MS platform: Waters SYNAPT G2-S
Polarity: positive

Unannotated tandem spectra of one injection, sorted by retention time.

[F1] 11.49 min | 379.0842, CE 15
strong (>30%): 128.953 198.974 286.990
medium (5-30%): 164.931 186.912 203.052 206.939 218.941 287.993 340.882
weak (<5%): 124.938 268.980

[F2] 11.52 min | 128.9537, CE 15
strong (>30%): 100.898 115.881 116.933 122.093
medium (5-30%): 104.011 104.988 107.879 107.915 110.899 119.977

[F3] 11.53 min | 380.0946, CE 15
strong (>30%): 124.938 128.953 164.930 186.912 206.940 218.941 286.990
medium (5-30%): 116.993 198.972 198.977 219.942 228.923 340.886
weak (<5%): 292.874

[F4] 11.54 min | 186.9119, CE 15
strong (>30%): 144.141 186.911
medium (5-30%): 170.073

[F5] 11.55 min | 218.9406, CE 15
strong (>30%): 100.109 116.992 124.936 124.940 130.063 164.929 204.096 218.943
medium (5-30%): 125.092 136.074 143.074 162.028 178.072

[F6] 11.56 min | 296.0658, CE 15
strong (>30%): 124.938 164.930 218.940
medium (5-30%): 104.106 116.992 148.936 190.945 193.108 206.941
weak (<5%): 104.992

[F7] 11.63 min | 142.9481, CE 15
strong (>30%): 117.610

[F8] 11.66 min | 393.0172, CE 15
strong (>30%): 142.949 181.010 256.980
medium (5-30%): 124.938 128.954 159.028 182.011 291.070 393.017
weak (<5%): 238.968

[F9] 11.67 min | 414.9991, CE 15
strong (>30%): 164.930 181.010 313.051
medium (5-30%): 128.954 182.012 202.992 314.054 414.994 415.002

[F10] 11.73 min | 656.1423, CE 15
strong (>30%): 211.997 467.136 656.142
medium (5-30%): 296.016 468.139
weak (<5%): 288.861 332.038 347.095

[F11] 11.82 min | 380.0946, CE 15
strong (>30%): 128.954 186.911 380.093
medium (5-30%): 128.949 164.158 164.930 169.045 189.025 189.029 226.904 234.917 242.060 246.166 309.028 335.089 340.879 343.019 366.088

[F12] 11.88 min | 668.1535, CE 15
strong (>30%): 122.072 395.060 539.113
medium (5-30%): 123.078 149.081 235.102 288.065 297.084 300.112 315.092 363.088 441.134 459.143 521.102 540.112 541.111 668.152
weak (<5%): 275.053

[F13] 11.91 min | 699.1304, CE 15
strong (>30%): 123.080 136.063 334.084 428.040
medium (5-30%): 110.071 122.072 124.086 161.071 232.082 250.094 295.093 301.107 355.064 361.077 571.074 571.089 609.957 685.324

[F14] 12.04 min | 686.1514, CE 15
strong (>30%): 315.081 459.134 557.102 588.173 686.150
medium (5-30%): 259.018 278.075 333.090 347.075 347.083 403.070 413.058 460.141 476.125 557.114 558.116 589.178 668.147

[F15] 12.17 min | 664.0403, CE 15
strong (>30%): 314.964 450.017
medium (5-30%): 136.063 198.977 200.933 214.072 266.943 296.953 312.049 315.969 330.057 330.065 334.030 352.042 432.008 437.151 451.019 566.194

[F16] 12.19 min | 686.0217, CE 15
strong (>30%): 124.938 142.948 204.904 222.914 318.936 336.946 471.998
medium (5-30%): 147.067 221.084 238.969 258.997 288.924 334.030 341.018 342.016 343.015 459.134 557.103

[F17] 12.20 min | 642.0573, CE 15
strong (>30%): 136.062 428.035
medium (5-30%): 137.065 429.038

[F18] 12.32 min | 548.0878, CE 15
strong (>30%): 136.062
medium (5-30%): 137.066 177.034 200.933 214.072 293.098 296.953 312.048 314.964 315.081 330.060 334.031 413.053 428.035 432.006 437.151 459.132 486.109

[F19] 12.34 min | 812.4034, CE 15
strong (>30%): 812.410
medium (5-30%): 110.070 120.082 129.102 173.132 204.903 222.917 302.879 398.897 416.911 551.953 552.969 701.352 778.376 778.551 778.569 791.639 809.210

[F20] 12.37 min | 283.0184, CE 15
strong (>30%): 120.963 120.968 167.030 203.049 222.995 246.996 265.006 283.020
medium (5-30%): 140.078 145.818 155.081 164.035 178.101 192.908 203.055 232.057 244.800 255.061

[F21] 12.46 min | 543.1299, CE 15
strong (>30%): 543.131
medium (5-30%): 136.061
weak (<5%): 115.086 129.103 137.068 201.091 208.152 212.071 215.126 276.157 310.190 383.194 423.031 427.215 483.115 484.589 504.236 505.244

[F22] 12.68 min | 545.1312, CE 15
strong (>30%): 545.132
weak (<5%): 110.070 112.086 114.103 120.083 129.100 129.105 151.087 187.073 229.156 267.045 429.103 463.563 471.217 494.237 527.155 527.296 543.130

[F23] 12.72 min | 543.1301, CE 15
strong (>30%): 543.131
weak (<5%): 542.144

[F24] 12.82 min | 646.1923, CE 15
strong (>30%): 142.026 527.154
medium (5-30%): 136.062 527.167
weak (<5%): 241.083 529.166

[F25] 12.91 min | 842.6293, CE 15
strong (>30%): 120.079 129.101 135.943 136.076 353.242 533.805 618.109 644.307 705.320 722.572 723.130 785.371 801.432 807.866 822.157 829.269 837.399 840.999

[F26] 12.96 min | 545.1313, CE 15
strong (>30%): 545.125 545.139
medium (5-30%): 112.087 113.071 114.109 126.056 136.063 143.092 159.080 159.091 165.901 267.046 311.194 321.173 351.683 410.898 430.210 449.726

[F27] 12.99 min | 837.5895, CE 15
strong (>30%): 129.101 136.076 169.132 226.157 524.824 699.494 709.989 719.029 725.694 736.396 786.197 796.780 798.770 801.612 819.364 819.414 823.462 825.036

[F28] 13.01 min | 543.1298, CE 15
strong (>30%): 543.130
medium (5-30%): 102.108 106.043 126.887 127.045 138.967 167.103 179.001 194.898 199.116 346.322 495.767
weak (<5%): 101.917 130.039 198.842 441.375 461.254 464.127

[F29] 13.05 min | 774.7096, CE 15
strong (>30%): 130.048 131.045 177.032 185.093 208.061 231.044 238.071 355.073 421.079 484.116 550.128 586.324 629.180 768.510 774.708
medium (5-30%): 136.077 225.082 667.339

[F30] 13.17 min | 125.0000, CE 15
strong (>30%): 107.063 124.999
